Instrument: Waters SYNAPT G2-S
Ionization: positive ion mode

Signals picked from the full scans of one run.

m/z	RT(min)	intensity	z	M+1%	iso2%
713.053	15.68	3.8e2	-	-	-
133.029	15.68	6.6e2	-	-	-
238.020	15.68	5.6e2	-	-	-
759.198	15.68	5.6e2	-	-	-
269.111	15.68	5.1e2	-	-	-
298.173	15.69	3.7e2	-	-	-
81.068	15.71	4.9e2	-	-	-
212.092	15.71	4.1e2	-	-	-
161.049	15.72	4.9e2	-	-	-
71.048	15.73	5.3e2	-	-	-
501.045	15.73	5.2e2	-	-	-
612.166	15.73	7.9e2	-	-	-
611.169	15.74	7.7e2	-	-	-
334.330	15.74	4.4e2	-	-	-
255.131	15.74	4.3e2	-	-	-
536.151	15.74	6.6e2	-	-	-
178.058	15.76	4.5e2	-	-	-
613.171	15.76	4.0e2	-	-	-
219.010	15.78	4.2e2	-	-	-
269.111	15.80	4.6e2	-	-	-
503.039	15.80	4.2e2	-	-	-
104.998	15.80	6.2e2	-	-	-
613.167	15.80	4.9e2	-	-	-
324.188	15.80	4.2e2	-	-	-
255.132	15.84	3.7e2	-	-	-
279.131	15.84	4.4e2	-	-	-
486.493	15.86	3.9e2	1	43	-
249.073	15.86	3.8e2	-	-	-
230.101	15.88	6.1e2	-	-	-
688.184	15.88	7.7e2	1	20	-
762.197	15.89	5.5e2	-	-	-
833.229	15.89	5.4e2	-	-	-
334.331	15.89	4.3e2	-	-	-
907.237	15.89	3.7e2	-	-	-
458.464	15.90	6.0e2	-	-	-
337.085	15.90	3.9e2	-	-	-
907.246	15.91	4.3e2	-	-	-
833.219	15.92	8.1e2	-	-	-
906.232	15.93	5.0e2	-	-	-
393.043	15.93	4.2e2	-	-	-
249.071	15.94	4.8e2	-	-	-
354.161	15.94	4.5e2	-	-	-
305.296	15.95	4.2e2	-	-	-
364.182	15.95	3.8e2	-	-	-
297.142	15.95	4.5e2	-	-	-
147.044	15.95	4.1e2	-	-	-
537.158	15.95	3.7e2	-	-	-
688.186	15.96	7.4e2	-	-	-
442.049	15.97	4.7e2	-	-	-
269.109	15.97	3.7e2	-	-	-
251.031	15.97	5.9e2	-	-	-
503.039	15.97	4.6e2	-	-	-
236.058	15.97	4.3e2	1	21	-
136.010	15.98	5.0e2	-	-	-
269.111	15.98	3.7e2	-	-	-
448.040	15.98	7.2e2	-	-	-
713.051	15.98	4.8e2	-	-	-
194.973	15.98	3.9e2	-	-	-
391.044	16.02	3.7e2	-	-	-
486.496	16.03	4.1e2	1	37	-
281.147	16.03	3.7e2	-	-	-
263.100	16.05	8.5e2	-	-	-
875.234	16.06	4.4e2	-	-	-
799.230	16.06	7.2e2	1	40	-
178.057	16.06	3.7e2	-	-	-
949.258	16.08	4.8e2	-	-	-
800.229	16.08	4.4e2	1	80	-
613.170	16.10	4.1e2	-	-	-
495.051	16.10	4.2e2	-	-	-
837.225	16.10	4.5e2	-	-	-
361.361	16.11	6.3e2	-	-	-
497.051	16.11	8.1e2	-	-	-
980.250	16.12	6.7e2	-	-	-
334.334	16.12	3.8e2	-	-	-
92.999	16.12	6.3e2	-	-	-
161.048	16.12	5.6e2	-	-	-
605.055	16.12	3.7e2	-	-	-
133.029	16.14	6.3e2	-	-	-
877.247	16.14	4.5e2	1	55	-
613.173	16.14	4.1e2	-	-	-
337.089	16.16	5.5e2	-	-	-
515.525	16.16	4.0e2	-	-	-
269.111	16.16	4.1e2	-	-	-
537.153	16.16	4.4e2	-	-	-
354.164	16.16	3.9e2	-	-	-
947.257	16.18	8.9e2	-	-	-
514.521	16.19	6.8e2	-	-	-
336.095	16.24	6.7e2	-	-	-
458.464	16.24	6.3e2	-	-	-
607.046	16.24	3.8e2	-	-	-
1055.266	16.27	6.4e2	-	-	-
551.616	16.27	6.1e2	1	29	-
442.050	16.27	5.4e2	-	-	-
762.195	16.27	4.9e2	-	-	-
877.237	16.27	4.5e2	1	59	-
214.248	16.27	3.9e2	-	-	-
949.278	16.28	5.5e2	-	-	-
279.130	16.28	4.1e2	-	-	-
605.044	16.28	3.7e2	-	-	-
1022.275	16.28	5.6e2	-	-	-
